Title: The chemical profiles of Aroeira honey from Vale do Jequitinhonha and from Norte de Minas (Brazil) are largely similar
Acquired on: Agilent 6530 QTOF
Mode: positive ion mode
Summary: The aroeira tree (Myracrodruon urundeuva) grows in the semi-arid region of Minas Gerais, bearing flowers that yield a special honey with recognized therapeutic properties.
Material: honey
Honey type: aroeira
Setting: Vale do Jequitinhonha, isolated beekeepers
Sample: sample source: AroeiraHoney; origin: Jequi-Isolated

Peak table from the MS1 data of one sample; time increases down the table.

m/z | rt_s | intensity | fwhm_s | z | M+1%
209.114 | 532 | 4.2e3 | 7 | - | -
425.053 | 532 | 4.1e3 | 5 | 1 | 31
300.979 | 532 | 3.4e3 | 6 | - | -
225.033 | 532 | 2.8e3 | 6 | - | -
234.032 | 532 | 2.6e3 | 6 | - | -
407.138 | 532 | 2.5e3 | 5 | 1 | 37
569.145 | 532 | 2.4e3 | 4 | - | -
315.156 | 532 | 2.3e3 | 9 | - | -
102.506 | 532 | 2.0e3 | 5 | - | -
223.000 | 532 | 2.0e3 | 7 | - | -
429.171 | 532 | 1.9e3 | 6 | - | -
362.198 | 532 | 1.9e3 | 5 | - | -
827.113 | 532 | 1.5e3 | 4 | - | -
360.108 | 532 | 1.4e3 | 5 | - | -
245.077 | 532 | 1.2e3 | 5 | - | -
833.132 | 532 | 1.2e3 | 4 | - | -
256.946 | 532 | 1.2e3 | 6 | - | -
143.048 | 532 | 1.2e3 | 3 | - | -
175.006 | 532 | 1.2e3 | 6 | - | -
499.144 | 533 | 4.4e3 | 5 | 1 | 33
118.980 | 533 | 4.0e3 | 7 | - | -
369.082 | 533 | 3.7e3 | 5 | 1 | 37
178.085 | 533 | 2.0e3 | 6 | - | -
107.048 | 533 | 1.7e3 | 10 | - | -
535.233 | 533 | 1.6e3 | 5 | - | -
501.047 | 533 | 1.6e3 | 5 | - | -
362.195 | 533 | 1.6e3 | 5 | - | -
313.176 | 533 | 1.6e3 | 10 | - | -
176.984 | 533 | 1.2e3 | 5 | - | -
287.110 | 533 | 2.7e3 | 8 | 1 | 28
105.038 | 533 | 2.2e3 | 6 | - | -
123.098 | 533 | 1.7e3 | 22 | - | -
681.221 | 533 | 1.3e3 | 4 | - | -
238.979 | 534 | 2.4e3 | 8 | - | -
327.134 | 534 | 2.2e3 | 5 | - | -
207.032 | 534 | 1.7e3 | 6 | - | -
239.117 | 534 | 1.5e3 | 7 | - | -
355.131 | 534 | 1.5e3 | 5 | - | -
325.118 | 534 | 1.4e3 | 3 | - | -
103.054 | 534 | 1.2e3 | 12 | - | -
195.092 | 534 | 3.9e3 | 4 | - | -
267.119 | 534 | 3.0e3 | 4 | - | -
175.122 | 534 | 2.5e3 | 4 | - | -
115.054 | 534 | 2.1e3 | 4 | - | -
265.027 | 534 | 1.7e3 | 5 | - | -
513.160 | 534 | 1.5e3 | 3 | - | -
117.059 | 535 | 3.5e3 | 3 | - | -
143.071 | 535 | 3.3e3 | 4 | - | -
305.147 | 535 | 2.4e3 | 3 | - | -
455.149 | 535 | 1.4e3 | 5 | - | -
116.070 | 535 | 1.4e3 | 3 | - | -
343.131 | 535 | 1.3e3 | 3 | - | -
127.038 | 535 | 1.5e3 | 26 | - | -
329.063 | 536 | 1.4e3 | 4 | - | -
300.107 | 536 | 1.3e3 | 4 | - | -
129.100 | 536 | 1.2e3 | 8 | - | -
299.104 | 537 | 3.6e3 | 5 | - | -
337.089 | 537 | 1.6e3 | 5 | - | -
355.070 | 537 | 1.1e3 | 3 | - | -
327.200 | 537 | 2.6e3 | 5 | - | -
133.063 | 537 | 1.9e3 | 6 | - | -
200.164 | 537 | 1.6e3 | 9 | - | -
151.074 | 538 | 2.0e3 | 6 | - | -
450.247 | 538 | 1.8e3 | 4 | - | -
149.064 | 538 | 1.7e3 | 4 | - | -
104.049 | 539 | 3.7e3 | 5 | - | -
450.244 | 539 | 1.6e3 | 5 | - | -
287.108 | 539 | 2.0e3 | 8 | - | -
409.152 | 539 | 1.9e3 | 6 | - | -
264.122 | 539 | 1.4e3 | 4 | - | -
101.038 | 539 | 1.2e3 | 5 | - | -
461.243 | 540 | 3.4e3 | 3 | 1 | 22
121.059 | 540 | 3.1e3 | 4 | - | -
257.124 | 540 | 3.1e3 | 5 | - | -
255.090 | 540 | 2.8e3 | 3 | - | -
105.043 | 540 | 2.6e3 | 6 | - | -
168.041 | 540 | 1.8e3 | 4 | - | -
325.069 | 540 | 1.7e3 | 5 | - | -
130.191 | 540 | 1.6e3 | 6 | - | -
129.052 | 540 | 1.4e3 | 5 | - | -
279.047 | 540 | 1.3e3 | 3 | - | -
321.030 | 540 | 1.2e3 | 6 | - | -
243.089 | 540 | 1.2e3 | 4 | - | -
136.116 | 540 | 1.1e3 | 7 | - | -
107.080 | 540 | 3.0e3 | 4 | - | -
209.085 | 540 | 2.3e3 | 4 | - | -
263.073 | 540 | 2.2e3 | 6 | - | -
271.066 | 540 | 1.7e3 | 3 | - | -
111.080 | 540 | 1.7e3 | 4 | - | -
351.132 | 540 | 1.5e3 | 8 | - | -
243.021 | 540 | 1.2e3 | 6 | - | -
143.000 | 540 | 1.1e3 | 6 | - | -
597.295 | 540 | 1.1e3 | 3 | - | -
195.156 | 541 | 2.0e3 | 5 | - | -
435.235 | 541 | 1.6e3 | 3 | - | -
127.006 | 541 | 1.6e3 | 4 | - | -
221.115 | 541 | 3.0e3 | 6 | - | -
303.105 | 541 | 1.6e3 | 4 | - | -
155.153 | 542 | 1.3e3 | 13 | - | -
323.081 | 542 | 1.1e3 | 3 | - | -
